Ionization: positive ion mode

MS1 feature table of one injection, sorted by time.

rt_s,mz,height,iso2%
1085,598.642,8.4e0,-
1085,145.934,4.9e1,-
1085,425.791,1.2e1,-
1085,302.897,1.1e1,-
1085,125.963,8.1e0,-
1086,260.877,2.4e1,-
1086,201.002,1.4e1,-
1086,332.884,9.1e0,-
1086,406.791,2.1e1,-
1086,294.866,1.2e1,-
1086,102.017,1.0e1,-
1086,165.988,6.1e0,-
1087,256.894,3.1e1,-
1087,275.891,2.8e1,-
1087,230.882,1.4e1,-
1087,136.460,1.1e1,-
1087,254.853,1.1e1,-
1087,254.901,9.8e0,-
1087,265.867,9.1e0,-
1087,507.710,8.1e0,-
1087,509.716,2.3e1,-
1087,217.856,2.1e1,-
1087,306.884,1.1e1,-
1088,318.789,3.4e1,-
1088,509.736,2.0e1,-
1088,126.968,1.9e1,-
1088,273.889,6.1e0,-
1088,259.893,3.8e1,-
1088,304.893,3.5e1,-
1088,124.951,1.0e1,-
1089,112.017,1.9e1,-
1089,183.985,1.8e1,-
1089,125.967,1.2e1,-
1089,117.937,2.4e1,-
1089,406.800,1.4e1,-
1089,103.957,1.2e1,-
1089,236.943,1.1e1,-
1089,478.708,8.5e0,-
1090,318.796,3.6e1,-
1090,129.956,1.5e1,-
